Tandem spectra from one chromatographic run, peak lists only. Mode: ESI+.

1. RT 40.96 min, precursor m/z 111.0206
Large [over 50%]:
97.0100
Medium [15 to 50%]:
88.0049 106.0152
Small [up to 15%]:
111.0210 78.9952 69.0707 78.9994 55.0552

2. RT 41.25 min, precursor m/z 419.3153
Large [over 50%]:
149.0233 71.0864 57.0709 85.1020

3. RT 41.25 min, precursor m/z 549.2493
Large [over 50%]:
549.2490
Medium [15 to 50%]:
521.2547
Small [up to 15%]:
421.2384 433.1973 493.2602 61.0278 461.1981 420.2316 447.2165 448.2280 476.2217 110.8529 242.8268 88.0535

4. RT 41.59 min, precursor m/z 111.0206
Large [over 50%]:
97.0101 88.0049
Medium [15 to 50%]:
106.0152
Small [up to 15%]:
111.0209 78.9953 69.0706 57.9357 78.9994 55.0552 103.0099 87.0045 102.9568

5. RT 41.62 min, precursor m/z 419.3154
Large [over 50%]:
71.0864 149.0234 57.0709
Medium [15 to 50%]:
85.1019
Small [up to 15%]:
80.9475 217.9422 82.8747 92.0107 72.0764 87.0057 78.8709

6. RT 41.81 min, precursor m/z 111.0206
Large [over 50%]:
97.0101 88.0049
Medium [15 to 50%]:
106.0153
Small [up to 15%]:
111.0209 78.9953 69.0708 55.0553 57.9356 78.9996 102.9570 92.0109 87.0046

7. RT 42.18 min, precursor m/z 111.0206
Large [over 50%]:
97.0101
Medium [15 to 50%]:
88.0049
Small [up to 15%]:
106.0152 111.0209 78.9951 69.0706 78.9997 98.0123 57.9357

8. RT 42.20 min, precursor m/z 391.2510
Large [over 50%]:
149.0233
Medium [15 to 50%]:
148.9906 71.0864 167.0010 57.0709
Small [up to 15%]:
167.0342 130.9801 88.9698 89.0604 170.9146 85.1015 186.1158 365.9726 94.9810 273.8015

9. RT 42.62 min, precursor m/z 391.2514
Large [over 50%]:
149.0233
Medium [15 to 50%]:
148.9903 71.0864 167.0009 57.0709
Small [up to 15%]:
167.0341 89.0607 391.2513 251.0468 67.0552 164.8201 377.4188 133.0861 78.9419

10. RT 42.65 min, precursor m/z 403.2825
Large [over 50%]:
171.1379
Medium [15 to 50%]:
403.2807 57.0709
Small [up to 15%]:
73.0292 92.0107 101.0600 89.0600 268.2612 379.3730 232.8755 121.0141 56.0429

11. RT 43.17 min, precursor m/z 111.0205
Large [over 50%]:
97.0101
Medium [15 to 50%]:
88.0049 106.0153
Small [up to 15%]:
111.0210 78.9951 69.0707 78.9997 92.0098 55.0552

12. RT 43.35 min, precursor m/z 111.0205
Large [over 50%]:
97.0101
Medium [15 to 50%]:
88.0049 106.0153
Small [up to 15%]:
111.0210 78.9951 69.0707 78.9994 55.0552 57.9358 87.0046 75.9417

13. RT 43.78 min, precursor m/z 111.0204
Large [over 50%]:
97.0101
Medium [15 to 50%]:
88.0049 106.0152
Small [up to 15%]:
111.0209 78.9954 69.0709 62.8922

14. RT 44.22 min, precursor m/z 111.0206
Large [over 50%]:
97.0101 88.0049
Medium [15 to 50%]:
106.0153
Small [up to 15%]:
111.0209 78.9951 69.0707 55.0552 78.9997 57.9358

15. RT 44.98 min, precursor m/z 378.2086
Large [over 50%]:
355.1929 337.1822
Medium [15 to 50%]:
335.1662 353.1764
Small [up to 15%]:
333.1515 165.0371 151.0966 75.9223 166.9572 88.9494 57.0709 75.9795

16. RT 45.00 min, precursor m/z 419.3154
Large [over 50%]:
71.0864 149.0234 57.0709 85.1019
Small [up to 15%]:
137.0600 95.0864 177.0917 167.0343 127.1482 113.0966 69.0706 239.1283 136.1709 92.0099 53.0032 74.0968 52.9662

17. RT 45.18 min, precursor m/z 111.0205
Large [over 50%]:
97.0101 88.0049
Medium [15 to 50%]:
106.0153
Small [up to 15%]:
111.0210 78.9950 87.0046 69.0707 78.9997 57.9358

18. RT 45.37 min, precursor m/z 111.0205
Large [over 50%]:
97.0101
Medium [15 to 50%]:
88.0049 106.0153
Small [up to 15%]:
111.0210 78.9951 87.0047 57.9358 78.9998 102.9573

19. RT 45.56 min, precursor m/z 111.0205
Large [over 50%]:
97.0101
Medium [15 to 50%]:
88.0049 106.0152
Small [up to 15%]:
111.0210 78.9951 78.9997 87.0047 94.0049 96.0099 103.0099 57.9358 98.0120

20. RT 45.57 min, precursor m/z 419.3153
Large [over 50%]:
149.0234 71.0864 57.0709
Medium [15 to 50%]:
85.1018
Small [up to 15%]:
415.5078 75.9401

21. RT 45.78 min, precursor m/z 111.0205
Large [over 50%]:
97.0101 88.0049
Medium [15 to 50%]:
106.0152
Small [up to 15%]:
111.0210 78.9951 87.0046 57.9357 96.0100 78.9994

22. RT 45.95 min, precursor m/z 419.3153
Large [over 50%]:
149.0234 71.0864 57.0709
Medium [15 to 50%]:
85.1019
Small [up to 15%]:
382.1260 279.2455 159.9563 146.0882 189.8105 57.9023 53.9711 84.8780

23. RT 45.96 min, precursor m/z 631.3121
Large [over 50%]:
631.3127
Medium [15 to 50%]:
225.0919
Small [up to 15%]:
194.1275 83.0111 285.1131 179.1045 240.1156 599.3648 519.1839 341.1706 170.9073 517.2359 308.8597 367.1909 325.1743

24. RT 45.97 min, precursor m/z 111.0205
Large [over 50%]:
97.0100 88.0049
Medium [15 to 50%]:
106.0152
Small [up to 15%]:
111.0210 78.9953 87.0047 96.0097 92.0119 103.0099 78.9990 69.9946 102.9570

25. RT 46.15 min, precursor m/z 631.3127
Large [over 50%]:
631.3129
Medium [15 to 50%]:
225.0919 83.0110 194.1279
Small [up to 15%]:
285.1129 209.1150 179.1048 165.0890 367.1924 339.1614 151.1096 240.1164 284.1066 243.1026 193.1186 178.0383 301.3290 68.9051 100.9708 75.9592

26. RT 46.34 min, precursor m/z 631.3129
Large [over 50%]:
631.3131
Medium [15 to 50%]:
225.0921 194.1278 83.0111
Small [up to 15%]:
285.1134 179.1043 209.1147 367.1912 165.0884 519.1898 240.1158 151.1097 137.0578 284.1069 339.1605 151.0731 92.0128 170.9784 337.2183 92.0077 170.0541 243.1040

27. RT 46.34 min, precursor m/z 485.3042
Large [over 50%]:
329.1742 349.9950

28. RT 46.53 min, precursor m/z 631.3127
Large [over 50%]:
631.3126
Medium [15 to 50%]:
225.0918 194.1277 83.0111
Small [up to 15%]:
209.1143 179.1042 285.1129 165.0885 367.1916 240.1162 519.1897 284.1064 151.0733 339.1608 151.1097 396.2322 138.0654 153.0517 137.0570 95.0475 226.0995 243.1027

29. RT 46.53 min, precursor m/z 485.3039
Large [over 50%]:
92.0104
Medium [15 to 50%]:
53.9311 125.8611 261.0820 133.1041 124.1169 253.2880 104.9353

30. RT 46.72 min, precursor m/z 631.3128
Large [over 50%]:
631.3128
Medium [15 to 50%]:
225.0918 83.0111 194.1279
Small [up to 15%]:
285.1132 179.1043 367.1909 209.1149 165.0888 519.1901 339.1613 240.1159 137.0574 284.1063 151.1102 151.0732 193.1208 172.9881 92.0102 95.0475 466.8941 243.1023

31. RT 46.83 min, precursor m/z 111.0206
Large [over 50%]:
97.0101 88.0049
Medium [15 to 50%]:
106.0153
Small [up to 15%]:
111.0210 78.9951 78.9997 87.0047 96.0099

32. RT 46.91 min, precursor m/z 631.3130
Large [over 50%]:
631.3126
Medium [15 to 50%]:
225.0922
Small [up to 15%]:
194.1276 83.0111 367.1925 209.1153 179.1046 285.1134 240.1160 165.0890 151.0736 339.1609 519.1887 137.0575 284.1053 172.9881 396.2339 92.0097 126.9971 399.7519 67.9528

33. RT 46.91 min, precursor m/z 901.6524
Large [over 50%]:
469.3287 455.3127
Small [up to 15%]:
92.0097 441.2938 276.3096 92.0149 86.0576 85.0412 98.9705 69.0540

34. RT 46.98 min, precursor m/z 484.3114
Large [over 50%]:
92.0100 329.1736
Medium [15 to 50%]:
113.9182 109.9308 79.9433 51.0407

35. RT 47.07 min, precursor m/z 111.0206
Large [over 50%]:
97.0100
Medium [15 to 50%]:
88.0048 106.0154
Small [up to 15%]:
111.0208 92.0122 78.9950 87.0046 78.9992 61.9641 57.9400

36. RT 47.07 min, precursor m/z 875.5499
Large [over 50%]:
429.2099
Medium [15 to 50%]:
469.3288
Small [up to 15%]:
317.0848 314.3117 75.9432 91.0394 93.9346 102.8746

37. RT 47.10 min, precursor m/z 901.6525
Large [over 50%]:
469.3283 455.3131
Small [up to 15%]:
92.0100 393.3210 441.3011 474.4880 115.0468 69.0873 587.2361

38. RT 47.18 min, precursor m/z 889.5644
Large [over 50%]:
429.2101
Medium [15 to 50%]:
483.3463 317.0857
Small [up to 15%]:
491.9875 92.0129 116.9162 356.0866 170.8471 76.9863

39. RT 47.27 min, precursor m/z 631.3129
Large [over 50%]:
631.3126
Medium [15 to 50%]:
225.0920
Small [up to 15%]:
194.1282 83.0110 479.7615 285.1125 367.1912 179.1044 250.3068 240.1155 170.8532 313.9648 173.9566 75.9419 250.2795 83.9475 157.0719

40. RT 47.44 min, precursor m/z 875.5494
Large [over 50%]:
429.2099
Medium [15 to 50%]:
469.3283 317.0852
Small [up to 15%]:
429.2682 756.3421 149.0357 81.9311 224.2403 98.1281 429.1626

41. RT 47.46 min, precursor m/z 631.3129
Large [over 50%]:
631.3134
Medium [15 to 50%]:
225.0914 83.0112
Small [up to 15%]:
194.1272 285.1135 92.0093 209.1145 179.1041 519.1933 367.1888 297.1893 625.7896 354.2765 484.2183 92.0141 235.0278 54.0162

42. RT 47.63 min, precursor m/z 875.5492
Large [over 50%]:
429.2107
Medium [15 to 50%]:
469.3287 317.0844
Small [up to 15%]:
429.1538 850.6507 402.7148 273.9090 558.5876 613.4113 532.0275 693.2892 612.0350 71.0778 78.0182 82.8719

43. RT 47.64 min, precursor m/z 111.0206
Large [over 50%]:
97.0100 88.0048
Medium [15 to 50%]:
106.0152
Small [up to 15%]:
111.0210 78.9951 87.0044 78.9994 96.0094 62.8877 91.0737

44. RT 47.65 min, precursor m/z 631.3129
Large [over 50%]:
631.3112
Medium [15 to 50%]:
225.0912 194.1279
Small [up to 15%]:
92.0093 83.0111 285.1117 121.1004 92.0142 209.1148 140.1275 97.9698 157.1411

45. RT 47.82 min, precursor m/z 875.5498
Large [over 50%]:
429.2100 469.3286
Small [up to 15%]:
317.0862 676.0850 389.9539 504.8459 312.6606 132.0768

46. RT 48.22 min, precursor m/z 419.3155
Large [over 50%]:
149.0234 71.0864 57.0708
Medium [15 to 50%]:
85.1019
Small [up to 15%]:
92.0113 294.1163 339.8693 58.9124 54.0550 52.0589

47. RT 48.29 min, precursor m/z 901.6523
Large [over 50%]:
469.3284 455.3127
Small [up to 15%]:
441.2953 92.0105 266.9293 283.8290 170.8483 357.4082 178.1203

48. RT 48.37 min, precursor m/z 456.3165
Large [over 50%]:
214.9501 168.9447 138.9341
Medium [15 to 50%]:
71.0864 57.0709 456.3174
Small [up to 15%]:
327.0748 105.0008 78.9681 196.9415 440.2670 329.3562 125.8448 351.7208 189.1922 290.1400 54.0582

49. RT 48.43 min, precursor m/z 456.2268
Large [over 50%]:
214.9501 138.9343 168.9448
Medium [15 to 50%]:
71.0863 57.0708
Small [up to 15%]:
105.0011 327.0764 390.4771 229.2071 388.3494 92.0125 59.9567 52.0077

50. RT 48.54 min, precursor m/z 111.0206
Large [over 50%]:
97.0100
Medium [15 to 50%]:
88.0049 106.0152
Small [up to 15%]:
111.0211 78.9950

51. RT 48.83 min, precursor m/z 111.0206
Large [over 50%]:
97.0100
Medium [15 to 50%]:
88.0048 106.0153
Small [up to 15%]:
111.0209 78.9951 87.0049 96.0102 82.0685 104.8867

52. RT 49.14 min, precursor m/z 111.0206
Large [over 50%]:
97.0101 88.0049
Medium [15 to 50%]:
106.0153
Small [up to 15%]:
111.0211 78.9953 90.0571 78.9996 73.9246 71.9482 59.9024

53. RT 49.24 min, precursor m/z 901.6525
Large [over 50%]:
469.3293 455.3126
Small [up to 15%]:
497.3583 427.2825 92.0125 683.6036 830.5601 592.8524 150.8775 830.9874 483.3524 200.8445 100.1044 144.9099 63.0823

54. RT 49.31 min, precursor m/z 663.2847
Large [over 50%]:
663.2847
Medium [15 to 50%]:
225.0923 461.1827
Small [up to 15%]:
92.0109 114.9826 194.1282 483.4883 321.6924 439.0417 294.9865 243.1026 501.1880 67.9665 53.9751

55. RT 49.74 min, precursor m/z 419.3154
Large [over 50%]:
149.0234 71.0864 57.0709
Medium [15 to 50%]:
85.1019
Small [up to 15%]:
293.1738 279.3216 167.0345 239.7565 56.9444

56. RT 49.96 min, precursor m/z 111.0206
Large [over 50%]:
97.0101 88.0048
Medium [15 to 50%]:
106.0153
Small [up to 15%]:
111.0209 78.9951 78.9995

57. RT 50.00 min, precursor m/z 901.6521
Large [over 50%]:
455.3137 469.3285
Medium [15 to 50%]:
483.3426 441.2953
Small [up to 15%]:
92.0091 329.1707 483.2803 166.1016 130.9842

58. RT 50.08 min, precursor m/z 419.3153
Large [over 50%]:
71.0864 149.0234 57.0709
Medium [15 to 50%]:
85.1019
Small [up to 15%]:
167.0339 127.1483 53.0032 293.1751 419.3162 92.0107 121.0292

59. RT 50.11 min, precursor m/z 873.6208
Large [over 50%]:
469.3298 427.2821
Medium [15 to 50%]:
455.3148 441.2981
Small [up to 15%]:
75.9382 479.3916 125.8742 406.2650 513.2193 210.1363 138.1246 133.8509

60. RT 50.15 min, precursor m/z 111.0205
Large [over 50%]:
97.0100 88.0049
Medium [15 to 50%]:
106.0153
Small [up to 15%]:
111.0210 78.9952 98.9183

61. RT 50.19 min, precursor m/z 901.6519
Large [over 50%]:
455.3127 469.3281
Medium [15 to 50%]:
441.2975 483.3438
Small [up to 15%]:
455.2527 92.0126 379.9504 604.2983 312.2542 75.9421 334.9262

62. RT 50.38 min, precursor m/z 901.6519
Large [over 50%]:
469.3290 455.3137 483.3457 441.2980
Small [up to 15%]:
329.1718 315.1603 254.1654 261.1027 92.0132

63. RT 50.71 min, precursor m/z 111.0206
Large [over 50%]:
97.0101
Medium [15 to 50%]:
88.0049
Small [up to 15%]:
111.0211 106.0151 78.9951 92.0128 93.9959

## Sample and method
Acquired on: Q Exactive
Method: iterative inclusion list acquisition
Material: sewage sludge
Project: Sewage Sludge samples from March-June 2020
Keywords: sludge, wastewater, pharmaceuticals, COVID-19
